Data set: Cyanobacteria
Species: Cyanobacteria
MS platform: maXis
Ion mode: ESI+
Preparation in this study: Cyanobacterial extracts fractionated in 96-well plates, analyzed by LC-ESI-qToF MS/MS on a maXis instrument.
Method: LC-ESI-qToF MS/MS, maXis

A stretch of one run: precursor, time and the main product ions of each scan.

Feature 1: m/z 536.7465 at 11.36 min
158.968 40
190.134 37
221.186 100
280.194 39
281.288 43
286.292 38
296.334 40
307.114 40
333.957 38
371.163 45
377.252 38
393.342 40
420.787 43
421.336 43
453.783 54
520.582 53
521.588 55
533.387 39

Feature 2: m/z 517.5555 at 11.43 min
189.164 17
209.231 18
216.928 16
226.952 25
243.940 26
270.318 19
319.224 100
342.420 17
412.189 17
451.451 17
474.461 27
475.453 20
477.095 17
512.335 17
514.535 22
515.354 35
515.408 31
515.543 53

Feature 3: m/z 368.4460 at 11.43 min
124.880 6
172.050 7
215.883 6
243.946 6
253.872 7
281.074 6
282.314 100
283.317 23
284.320 14
298.311 8
301.207 8
302.175 6
308.327 8
312.331 7
326.340 40
327.341 33
350.211 7
352.361 6

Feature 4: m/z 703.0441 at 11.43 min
158.964 32
226.950 51
227.950 14
232.174 12
362.921 24
430.910 100
431.921 12
498.903 22
566.891 13
632.518 12
634.520 12
634.871 17
669.466 22
669.960 13
670.972 11
699.488 11
699.981 13
701.399 12

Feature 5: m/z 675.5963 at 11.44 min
133.061 61
142.937 61
158.963 87
228.965 66
290.740 72
346.227 56
419.175 56
421.234 56
430.910 59
445.354 64
537.377 56
540.899 56
540.935 72
549.320 55
640.438 100
663.480 56
673.568 55
673.832 67

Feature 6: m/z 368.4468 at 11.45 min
282.316 100
283.318 21
308.330 10
326.342 55
327.344 14
328.348 6

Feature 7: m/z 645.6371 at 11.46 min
226.951 30
249.149 20
334.278 20
516.379 25
518.393 38
519.376 29
547.414 23
550.385 31
558.388 39
558.424 34
559.396 100
560.394 62
599.425 70
600.433 45
627.457 28
628.462 23
629.455 27
643.479 26

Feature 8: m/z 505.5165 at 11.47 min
125.023 24
184.886 28
200.948 21
226.252 21
237.107 48
252.880 26
261.107 21
305.210 22
320.860 24
325.188 26
338.207 26
366.261 23
415.797 25
417.300 22
437.230 28
502.493 100
503.404 29
503.499 60

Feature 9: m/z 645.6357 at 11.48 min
207.101 44
226.948 52
281.135 33
407.281 39
518.403 35
519.367 100
520.368 29
548.384 32
557.369 36
559.396 77
560.401 58
599.425 55
600.427 41
601.424 32
627.453 35
628.460 69
642.432 31
643.477 44

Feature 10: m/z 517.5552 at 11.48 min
166.074 28
171.112 25
193.120 43
194.128 30
228.965 27
237.110 66
243.937 26
319.224 86
336.854 29
387.285 28
413.295 25
457.355 29
459.545 27
474.459 100
514.528 48
515.358 34
515.409 95
515.533 44

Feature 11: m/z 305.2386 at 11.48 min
146.994 57
201.109 62
235.164 58
290.143 58
303.134 100
303.158 52
303.193 63

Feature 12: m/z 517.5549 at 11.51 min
120.082 26
158.957 38
193.117 41
237.110 45
242.927 25
243.938 25
307.107 24
310.131 26
319.222 100
379.917 29
421.359 26
474.467 34
474.977 22
475.484 33
514.537 22
515.358 70
515.406 64
515.532 31
